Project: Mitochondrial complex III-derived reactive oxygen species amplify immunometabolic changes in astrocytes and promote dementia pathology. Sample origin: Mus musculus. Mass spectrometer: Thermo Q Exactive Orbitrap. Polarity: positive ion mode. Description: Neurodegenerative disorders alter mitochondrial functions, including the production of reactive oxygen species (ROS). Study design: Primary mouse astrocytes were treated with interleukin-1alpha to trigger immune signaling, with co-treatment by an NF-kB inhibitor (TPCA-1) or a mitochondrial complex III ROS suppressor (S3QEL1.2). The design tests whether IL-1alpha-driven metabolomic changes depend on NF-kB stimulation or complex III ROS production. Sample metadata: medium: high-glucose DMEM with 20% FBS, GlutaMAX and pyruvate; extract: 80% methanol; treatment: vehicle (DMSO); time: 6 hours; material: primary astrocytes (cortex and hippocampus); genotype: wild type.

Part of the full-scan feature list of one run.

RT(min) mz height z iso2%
11.34 184.045 1.9e5 - -
11.34 288.118 1.2e5 - -
11.34 348.043 1.1e5 - -
11.34 326.127 9.8e4 - -
11.34 386.068 6.9e4 - -
11.34 142.032 6.0e4 - -
11.34 142.086 5.7e4 - -
11.36 177.087 1.3e5 - -
11.36 366.096 1.2e5 - -
11.36 635.195 1.1e5 - -
11.36 703.573 9.8e4 - -
11.36 252.108 9.3e4 - -
11.36 227.061 7.6e4 - -
11.36 118.082 5.9e4 - -
11.38 95.060 2.9e5 - -
11.38 511.178 1.3e5 - -
11.38 659.126 1.3e5 - -
11.38 265.111 9.2e4 - -
11.38 146.081 8.3e4 - -
11.38 143.081 7.6e4 - -
11.38 213.142 6.8e4 - -
11.38 405.198 6.5e4 - -
11.38 392.287 6.4e4 - -
11.40 556.191 2.3e5 1 -
11.40 148.073 1.4e5 - -
11.40 432.174 1.3e5 - -
11.40 768.121 9.4e4 - -
11.40 156.082 9.1e4 - -
11.40 353.107 7.8e4 - -
11.40 535.107 7.7e4 - -
11.40 271.078 5.1e4 - -
11.42 335.063 2.6e5 - -
11.42 189.087 2.1e5 - -
11.42 157.074 1.7e5 - -
11.42 197.165 1.6e5 - -
11.42 232.081 1.4e5 - -
11.42 732.552 1.3e5 - -
11.42 250.105 1.1e5 - -
11.42 454.156 1.0e5 - -
11.42 312.177 8.5e4 - -
